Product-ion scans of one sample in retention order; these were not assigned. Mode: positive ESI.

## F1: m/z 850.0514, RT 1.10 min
[
850.047(251)
809.016(160)
808.000(1000)
676.009(70)
675.966(54)
648.106(71)
610.100(64)
584.932(75)
563.972(106)
550.092(73)
546.850(91)
546.106(66)
543.966(70)
519.275(61)
359.951(53)
349.954(66)
343.068(54)
337.884(53)
324.928(60)
299.924(68)
279.986(76)
228.122(124)
]

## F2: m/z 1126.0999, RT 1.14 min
[
1057.443(54)
1000.981(48)
923.005(112)
922.113(81)
922.003(318)
921.915(45)
868.923(98)
835.866(82)
831.545(92)
790.960(68)
747.004(110)
619.892(25)
560.530(115)
535.863(81)
521.908(55)
447.116(59)
228.127(65)
206.104(187)
205.100(1000)
190.084(62)
189.071(96)
188.069(192)
]

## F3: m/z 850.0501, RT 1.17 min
[
850.054(328)
809.004(184)
807.999(1000)
807.943(70)
758.709(88)
740.185(73)
706.007(76)
675.975(131)
644.119(74)
643.134(76)
499.958(69)
497.115(82)
400.954(84)
342.098(84)
319.946(110)
317.937(81)
257.927(77)
248.913(144)
232.929(130)
230.223(71)
228.119(193)
226.998(88)
]

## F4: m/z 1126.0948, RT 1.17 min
[
958.993(46)
923.037(73)
922.998(39)
922.016(710)
886.208(51)
816.571(64)
790.025(51)
789.992(66)
677.962(83)
659.939(46)
538.743(76)
488.785(46)
468.893(79)
433.262(47)
228.119(82)
210.147(67)
207.103(69)
206.104(125)
205.096(944)
189.077(161)
188.071(1000)
170.063(67)
]

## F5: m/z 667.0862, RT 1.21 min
[
623.033(562)
622.115(88)
622.028(1000)
558.014(126)
557.073(74)
539.993(64)
524.888(76)
463.003(74)
456.735(73)
393.972(114)
390.165(83)
387.979(86)
352.955(116)
346.032(64)
306.847(109)
229.156(115)
228.115(76)
227.921(64)
205.100(66)
201.121(90)
188.072(77)
167.936(96)
]

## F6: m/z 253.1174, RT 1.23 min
[
253.120(806)
237.216(240)
234.114(246)
225.104(39)
219.214(210)
211.095(181)
207.141(207)
207.115(278)
206.139(1000)
166.063(201)
131.075(210)
125.095(181)
113.135(262)
85.103(320)
]

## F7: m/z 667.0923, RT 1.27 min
[
641.825(55)
623.032(50)
622.027(1000)
621.961(121)
558.005(47)
477.168(77)
457.004(42)
432.115(33)
429.512(39)
413.991(51)
393.967(55)
391.979(53)
347.190(59)
331.227(70)
327.964(50)
305.157(49)
297.025(117)
286.938(51)
246.090(53)
188.061(57)
167.935(61)
107.033(111)
]

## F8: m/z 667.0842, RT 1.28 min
[
655.808(72)
637.127(78)
624.021(224)
623.025(307)
622.208(107)
622.025(1000)
575.084(86)
559.012(112)
551.040(107)
540.009(83)
492.973(100)
473.055(115)
462.005(83)
356.934(72)
342.061(107)
290.941(89)
290.025(106)
269.942(83)
228.125(83)
212.912(138)
189.076(109)
164.921(169)
]

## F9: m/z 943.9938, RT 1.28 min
[
944.007(1000)
920.977(164)
831.933(122)
799.005(108)
741.417(164)
739.396(133)
730.810(147)
698.284(262)
694.980(143)
653.905(210)
643.876(227)
578.158(339)
553.696(192)
521.173(98)
504.970(234)
464.748(143)
384.230(196)
341.109(196)
313.065(182)
251.090(154)
249.073(280)
228.122(556)
]

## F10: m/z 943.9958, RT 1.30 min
[
943.998(1000)
879.807(92)
807.249(160)
806.611(112)
801.838(174)
722.136(196)
681.087(106)
633.880(112)
615.911(160)
589.010(130)
547.041(178)
534.993(126)
528.033(92)
477.189(104)
448.127(112)
390.810(68)
356.810(114)
346.889(60)
286.868(150)
228.120(625)
]

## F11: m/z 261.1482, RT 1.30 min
[
261.145(1000)
245.095(176)
244.110(233)
228.056(197)
215.115(119)
214.960(128)
198.108(133)
170.117(30)
152.941(165)
132.100(263)
130.066(206)
109.097(85)
84.042(105)
]

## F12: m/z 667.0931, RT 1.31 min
[
627.776(103)
624.042(88)
623.064(106)
623.029(161)
622.029(1000)
603.969(62)
564.085(62)
558.015(147)
525.422(53)
477.997(77)
477.931(74)
461.012(76)
433.977(52)
432.223(48)
394.932(66)
393.971(73)
342.057(61)
331.950(70)
291.935(73)
285.119(57)
271.927(106)
205.077(89)
]

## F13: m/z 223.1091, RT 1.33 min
[
177.100(193)
176.973(309)
167.090(282)
166.087(1000)
141.959(234)
132.062(297)
121.085(275)
120.082(446)
]

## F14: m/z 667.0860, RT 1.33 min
[
623.031(168)
622.026(1000)
558.018(56)
540.016(133)
486.113(33)
466.287(49)
462.108(40)
462.019(62)
455.982(67)
400.967(74)
398.960(49)
393.984(69)
379.165(38)
375.137(69)
367.125(23)
311.947(72)
309.961(69)
288.989(57)
288.937(73)
175.072(58)
]

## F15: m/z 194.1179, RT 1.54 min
[
194.121(1000)
177.112(176)
161.053(544)
153.949(257)
152.085(365)
]

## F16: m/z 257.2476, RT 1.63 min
[
257.246(1000)
239.148(906)
214.881(47)
213.959(210)
210.149(193)
181.992(288)
87.041(382)
]

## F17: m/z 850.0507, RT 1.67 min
[
850.051(477)
809.457(64)
809.004(215)
807.998(1000)
800.620(76)
768.856(71)
721.022(79)
676.981(100)
675.976(219)
655.962(62)
501.011(86)
471.965(63)
469.970(82)
361.948(103)
317.846(82)
299.931(76)
291.957(77)
245.938(83)
228.121(71)
228.091(65)
227.920(62)
223.930(115)
]

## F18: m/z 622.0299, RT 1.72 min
[
622.030(1000)
606.238(28)
541.014(27)
540.010(117)
539.919(35)
444.193(25)
411.972(24)
393.979(39)
372.908(30)
336.956(29)
331.946(26)
309.955(28)
306.939(26)
289.934(34)
287.948(26)
254.927(33)
246.922(47)
226.910(27)
204.975(25)
191.959(30)
147.106(24)
125.997(45)
]

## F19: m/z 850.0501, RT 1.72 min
[
850.050(423)
844.386(43)
810.001(37)
809.000(107)
808.002(1000)
789.062(36)
747.217(73)
676.001(137)
618.506(83)
594.043(53)
563.960(109)
543.958(131)
509.067(45)
471.953(45)
428.014(35)
412.944(81)
392.047(74)
389.935(46)
305.105(60)
256.968(54)
228.909(77)
227.927(108)
]

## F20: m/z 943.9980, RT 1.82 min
[
943.991(1000)
909.205(75)
848.094(96)
847.251(139)
794.656(173)
792.294(164)
761.114(42)
747.942(96)
721.872(171)
652.295(133)
630.141(50)
597.925(160)
568.042(162)
555.156(69)
507.660(81)
486.000(96)
478.767(116)
420.052(125)
228.126(135)
]

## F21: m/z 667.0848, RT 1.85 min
[
664.336(81)
637.162(68)
624.058(88)
623.017(213)
622.112(85)
622.026(1000)
620.360(84)
565.263(85)
540.009(122)
536.993(79)
476.000(66)
456.014(73)
452.231(87)
417.201(75)
413.993(96)
406.823(67)
403.802(82)
326.194(68)
313.095(86)
247.114(88)
227.922(91)
207.143(68)
]

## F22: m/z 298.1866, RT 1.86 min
[
298.185(1000)
296.173(106)
283.178(615)
279.142(258)
278.014(137)
258.245(61)
257.249(352)
255.119(54)
254.133(267)
253.133(764)
253.096(192)
251.153(175)
239.241(312)
239.146(118)
236.115(28)
235.120(241)
147.060(26)
146.079(182)
97.061(168)
89.060(154)
85.103(210)
]

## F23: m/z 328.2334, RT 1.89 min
[
328.236(130)
304.813(22)
293.081(75)
284.187(49)
284.157(51)
283.175(1000)
247.117(114)
213.011(80)
177.118(101)
163.033(43)
134.090(122)
117.092(157)
95.084(62)
]

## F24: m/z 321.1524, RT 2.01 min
[
321.149(1000)
319.140(828)
319.091(188)
307.159(70)
304.712(48)
304.210(118)
304.154(96)
303.145(522)
302.114(363)
295.203(134)
282.047(283)
260.987(185)
239.120(233)
226.114(92)
208.068(223)
188.077(175)
181.137(127)
164.022(188)
156.068(315)
]

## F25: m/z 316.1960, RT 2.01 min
[
311.061(250)
299.197(243)
299.158(214)
298.190(303)
297.153(767)
288.139(312)
281.176(234)
275.126(306)
271.918(227)
263.150(1000)
253.106(306)
251.117(280)
220.057(250)
216.125(464)
213.111(474)
177.117(253)
175.092(858)
157.095(276)
133.089(520)
104.041(319)
88.042(431)
87.101(401)
]

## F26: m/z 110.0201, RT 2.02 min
[
98.512(1000)
98.014(283)
94.029(141)
89.511(254)
]

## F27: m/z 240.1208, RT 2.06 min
[
240.124(1000)
218.975(135)
174.950(86)
143.114(94)
]

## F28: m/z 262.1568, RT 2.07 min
[
229.030(33)
222.124(23)
219.971(75)
219.142(229)
218.138(1000)
217.128(98)
202.057(130)
188.067(121)
167.102(105)
120.081(287)
89.059(128)
]

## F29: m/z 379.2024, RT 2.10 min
[
379.198(1000)
377.304(202)
350.162(283)
344.145(214)
336.199(250)
318.139(196)
305.681(193)
282.113(175)
278.012(196)
273.009(217)
224.173(277)
221.102(349)
205.089(295)
191.117(241)
190.109(569)
185.162(232)
175.072(346)
173.097(358)
172.095(199)
145.105(220)
144.105(461)
110.069(214)
]

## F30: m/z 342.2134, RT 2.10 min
[
340.195(45)
333.141(257)
325.862(39)
324.105(284)
303.088(175)
298.165(299)
297.156(1000)
272.084(163)
253.135(91)
251.154(199)
241.099(73)
233.009(214)
222.118(242)
219.127(154)
194.086(205)
191.106(63)
185.159(338)
183.116(169)
182.045(338)
147.113(181)
120.045(356)
]

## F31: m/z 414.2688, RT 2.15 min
[
414.273(1000)
408.882(263)
406.202(257)
398.192(175)
395.193(163)
380.159(296)
370.115(302)
358.081(190)
352.181(284)
314.016(211)
284.127(320)
281.099(831)
265.183(154)
177.116(205)
162.037(728)
156.073(169)
149.024(184)
146.068(314)
136.064(175)
125.060(178)
114.089(263)
110.079(239)
]

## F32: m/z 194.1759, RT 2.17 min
[
188.990(786)
177.060(685)
154.966(876)
128.990(1000)
86.094(651)
]

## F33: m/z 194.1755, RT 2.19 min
[
154.964(740)
138.066(600)
103.074(1000)
]

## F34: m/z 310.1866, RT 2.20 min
[
310.191(1000)
308.160(114)
300.142(195)
287.014(208)
282.025(144)
280.132(137)
269.118(177)
267.140(175)
263.190(117)
253.282(256)
251.129(150)
241.883(166)
221.158(144)
211.239(130)
203.120(112)
201.076(269)
181.055(226)
150.112(202)
147.064(166)
110.080(148)
97.103(130)
85.097(166)
]

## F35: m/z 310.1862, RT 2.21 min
[
310.189(1000)
300.187(225)
282.193(172)
279.102(262)
275.990(147)
257.167(135)
240.920(50)
209.259(145)
182.058(198)
160.133(193)
147.064(235)
133.086(245)
122.076(157)
]

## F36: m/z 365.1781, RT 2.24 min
[
363.269(73)
363.166(1000)
363.100(97)
354.962(116)
347.172(58)
321.710(69)
318.177(65)
306.202(56)
306.161(106)
282.137(60)
264.177(57)
259.125(57)
253.123(74)
239.109(77)
235.175(102)
217.083(57)
173.130(90)
173.082(117)
156.050(81)
144.027(83)
143.119(70)
101.070(181)
]

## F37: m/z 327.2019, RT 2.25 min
[
327.202(1000)
325.137(92)
313.098(74)
311.206(55)
310.185(61)
251.122(43)
239.143(53)
229.913(49)
221.142(67)
213.133(51)
211.141(44)
199.138(64)
178.121(57)
177.112(476)
161.121(38)
133.105(85)
133.086(437)
132.083(69)
129.101(52)
120.078(55)
89.060(359)
86.094(59)
]

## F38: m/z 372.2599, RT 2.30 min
[
372.260(1000)
354.218(73)
330.168(40)
328.260(29)
328.205(159)
327.264(29)
327.200(609)
326.210(19)
324.870(27)
315.173(53)
309.179(21)
283.175(24)
281.170(23)
255.105(38)
239.154(29)
221.132(25)
195.127(35)
191.146(42)
177.113(89)
170.136(44)
133.081(38)
89.058(32)
]

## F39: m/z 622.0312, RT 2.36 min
[
622.030(1000)
515.308(73)
455.990(67)
393.984(83)
320.195(66)
317.178(66)
234.150(73)
227.145(91)
222.128(68)
211.131(104)
195.108(82)
183.114(105)
145.101(73)
133.102(96)
123.080(76)
119.087(84)
107.085(75)
101.063(73)
95.075(67)
93.070(137)
91.056(70)
81.034(126)
]

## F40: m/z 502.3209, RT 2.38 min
[
502.319(1000)
486.191(79)
466.227(78)
458.249(86)
444.507(116)
329.676(81)
317.199(135)
308.203(175)
288.188(76)
271.137(148)
270.132(200)
257.102(82)
254.141(75)
231.144(103)
220.160(84)
195.121(81)
193.119(108)
193.098(116)
177.132(80)
171.118(82)
157.086(76)
131.084(80)
]

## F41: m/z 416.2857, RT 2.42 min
[
416.286(1000)
401.242(37)
400.132(15)
399.239(29)
399.188(15)
398.244(104)
384.167(23)
373.230(24)
372.232(97)
371.229(475)
370.253(22)
330.680(15)
297.056(16)
273.071(16)
230.139(16)
221.139(32)
205.122(22)
204.120(17)
195.098(15)
177.109(70)
133.086(39)
121.086(15)
]

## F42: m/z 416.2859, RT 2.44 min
[
416.283(1000)
399.242(18)
399.187(14)
398.348(17)
398.242(41)
373.250(15)
372.231(65)
371.227(474)
327.214(16)
286.144(15)
248.159(14)
233.169(13)
228.123(18)
221.145(23)
204.121(19)
195.119(17)
177.111(54)
155.085(14)
144.085(14)
134.087(15)
133.085(43)
120.085(14)
]

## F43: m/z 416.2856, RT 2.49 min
[
416.285(1000)
413.700(13)
399.247(19)
398.241(140)
373.227(14)
372.231(49)
371.227(530)
370.241(30)
354.217(14)
353.180(18)
309.195(11)
297.037(11)
265.170(11)
228.119(15)
221.133(20)
177.114(33)
134.097(16)
133.085(58)
132.098(14)
90.059(18)
]

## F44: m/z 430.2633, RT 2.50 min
[
430.266(1000)
413.257(46)
412.258(106)
386.221(115)
385.210(335)
373.166(38)
355.166(52)
313.178(41)
279.154(52)
275.043(38)
251.146(38)
242.129(52)
235.120(47)
221.143(70)
215.140(40)
187.086(47)
182.076(40)
175.101(45)
169.091(50)
154.166(41)
133.087(75)
98.017(48)
]

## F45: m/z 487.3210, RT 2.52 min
[
472.276(89)
443.267(321)
442.265(1000)
441.205(42)
424.261(119)
415.266(43)
414.280(72)
369.022(46)
336.204(84)
322.167(49)
292.174(195)
278.156(56)
249.153(62)
248.146(210)
204.127(135)
190.105(45)
160.095(112)
145.102(43)
145.063(45)
100.112(43)
97.031(46)
84.042(47)
]

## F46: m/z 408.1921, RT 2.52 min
[
377.155(341)
349.183(1000)
345.160(319)
337.173(389)
335.678(487)
327.169(385)
318.186(292)
313.107(305)
308.123(310)
289.190(274)
280.009(332)
279.104(389)
258.128(349)
241.072(416)
224.090(257)
203.123(429)
188.132(495)
183.113(372)
175.046(478)
143.119(509)
132.102(690)
84.044(425)
]

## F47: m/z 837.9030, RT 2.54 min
[
836.207(559)
835.883(708)
834.912(630)
711.423(786)
710.382(623)
636.244(721)
621.191(630)
532.242(617)
509.321(585)
505.264(630)
495.249(598)
383.262(559)
340.201(702)
337.170(630)
291.932(571)
240.135(857)
231.092(760)
229.129(585)
216.096(792)
215.136(643)
172.077(1000)
115.084(591)
]

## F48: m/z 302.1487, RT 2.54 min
[
298.085(682)
285.113(689)
270.196(490)
265.168(523)
249.183(933)
245.136(649)
237.167(424)
218.126(410)
215.109(344)
212.021(536)
189.098(404)
185.080(430)
172.043(682)
165.106(596)
159.177(132)
159.096(1000)
155.114(291)
132.082(424)
124.127(583)
95.081(669)
86.092(510)
]

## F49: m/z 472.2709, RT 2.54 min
[
472.268(330)
469.918(316)
460.760(304)
457.285(849)
457.244(385)
456.261(846)
455.254(427)
438.269(441)
429.747(374)
428.237(271)
410.244(246)
396.281(257)
270.141(288)
263.991(282)
261.124(374)
218.138(539)
174.114(1000)
136.087(249)
132.103(249)
130.055(372)
97.066(235)
90.064(274)
]

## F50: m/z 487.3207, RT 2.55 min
[
482.258(291)
472.514(250)
472.277(1000)
461.721(273)
442.259(741)
439.707(300)
432.154(300)
427.368(262)
384.708(253)
366.209(273)
300.138(318)
264.172(256)
257.169(253)
248.153(332)
240.083(350)
214.121(271)
193.093(265)
188.068(253)
182.078(247)
181.096(285)
169.059(268)
127.049(271)
]

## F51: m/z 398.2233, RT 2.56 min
[
396.231(417)
381.038(530)
359.670(447)
346.200(423)
344.231(607)
299.169(577)
271.131(440)
249.140(601)
229.153(530)
227.179(1000)
225.106(417)
213.118(411)
201.183(417)
200.179(881)
199.179(720)
156.074(560)
145.062(435)
144.100(512)
139.088(518)
133.083(428)
110.071(435)
86.099(964)
]

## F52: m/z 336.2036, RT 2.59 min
[
336.202(1000)
331.033(111)
320.219(108)
319.205(122)
318.209(136)
318.163(114)
317.148(93)
313.208(122)
296.067(136)
277.113(105)
276.157(98)
258.091(86)
242.986(105)
240.150(115)
222.994(96)
201.112(112)
200.138(147)
194.116(123)
170.119(208)
129.055(101)
116.066(107)
113.056(90)
]

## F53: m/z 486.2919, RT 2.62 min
[
486.293(1000)
468.280(117)
459.303(107)
458.285(148)
444.275(84)
442.273(131)
425.275(66)
424.245(82)
418.224(70)
381.229(111)
380.237(91)
337.199(88)
336.201(392)
292.175(335)
264.180(84)
249.153(104)
248.149(476)
220.151(131)
204.123(305)
197.129(75)
176.129(76)
160.096(161)
]

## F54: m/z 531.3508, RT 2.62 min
[
528.307(37)
516.297(127)
487.297(165)
486.291(1000)
483.262(49)
398.668(33)
380.231(115)
336.198(147)
322.183(54)
293.203(32)
292.174(226)
266.139(32)
257.142(40)
256.133(36)
249.164(35)
248.154(151)
220.151(33)
204.123(98)
195.086(35)
190.049(33)
160.098(49)
132.102(37)
]

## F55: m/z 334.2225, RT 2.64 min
[
334.223(752)
326.039(55)
312.949(25)
310.208(39)
299.177(44)
298.210(84)
294.020(47)
216.130(92)
215.127(1000)
212.137(42)
206.075(43)
205.099(56)
201.120(102)
184.151(44)
178.117(61)
170.052(25)
164.108(42)
159.114(34)
129.057(29)
117.082(41)
107.067(49)
99.044(38)
]

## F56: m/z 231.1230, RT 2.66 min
[
231.121(1000)
229.192(114)
213.155(198)
213.110(133)
175.094(44)
168.074(86)
157.904(50)
157.082(249)
140.107(81)
95.047(141)
]

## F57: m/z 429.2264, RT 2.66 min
[
427.211(146)
415.255(216)
413.177(115)
412.194(104)
395.222(104)
375.199(118)
327.211(141)
316.188(110)
283.180(112)
239.152(108)
235.133(161)
232.072(134)
228.120(1000)
227.105(128)
226.103(720)
213.109(114)
197.136(189)
195.092(110)
184.072(110)
142.090(134)
133.090(129)
132.100(111)
]

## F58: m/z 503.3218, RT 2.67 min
[
501.309(87)
500.317(94)
500.281(101)
500.000(98)
486.290(261)
485.249(117)
460.285(271)
459.281(1000)
394.261(118)
350.216(140)
308.078(90)
264.143(90)
262.160(116)
239.149(179)
221.142(154)
215.122(102)
214.120(167)
204.124(94)
186.118(94)
177.113(145)
174.114(114)
133.085(206)
]

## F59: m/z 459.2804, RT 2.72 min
[
459.281(1000)
441.512(70)
426.211(82)
424.753(68)
412.230(87)
371.229(72)
370.199(69)
335.125(78)
328.215(68)
257.096(77)
256.110(66)
255.132(65)
247.140(70)
233.150(69)
233.117(69)
201.122(67)
177.112(143)
134.089(164)
133.116(71)
133.084(342)
120.081(86)
89.058(172)
]

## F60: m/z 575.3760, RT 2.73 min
[
573.077(76)
572.980(85)
572.645(73)
560.323(208)
560.264(74)
532.326(161)
531.317(313)
530.321(1000)
525.554(91)
424.248(88)
380.230(184)
336.198(211)
322.187(169)
292.178(190)
278.161(200)
248.147(249)
234.137(82)
195.116(76)
160.097(85)
129.101(77)
129.074(82)
114.092(73)
]

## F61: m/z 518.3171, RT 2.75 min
[
518.318(1000)
516.313(168)
515.958(100)
511.232(88)
501.322(114)
500.320(122)
499.284(95)
473.256(196)
431.254(83)
400.263(91)
374.744(80)
370.171(76)
264.149(82)
260.159(103)
228.105(87)
191.082(88)
190.120(90)
173.086(76)
172.043(76)
133.087(77)
103.038(91)
88.047(91)
]

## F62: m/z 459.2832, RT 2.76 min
[
459.282(558)
457.297(376)
413.973(459)
388.729(508)
378.148(376)
367.115(453)
360.729(381)
360.174(414)
301.197(409)
300.161(426)
291.133(376)
256.135(497)
255.120(1000)
238.115(486)
237.137(387)
236.130(481)
209.088(398)
197.080(392)
189.089(597)
185.123(586)
121.041(470)
120.079(426)
]

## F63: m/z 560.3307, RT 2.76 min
[
557.518(141)
548.231(96)
545.336(141)
544.330(1000)
544.296(492)
543.296(227)
518.506(126)
516.537(98)
482.296(177)
394.243(168)
351.224(123)
350.221(190)
307.189(106)
306.193(309)
269.144(99)
262.165(416)
219.146(110)
218.147(114)
218.133(108)
201.122(141)
175.093(128)
174.114(277)
]

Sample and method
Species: Homo sapiens
MS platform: maXis
Preparation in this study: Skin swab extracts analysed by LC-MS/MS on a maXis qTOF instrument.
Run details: material: skin swab extract
Title: skin swabs
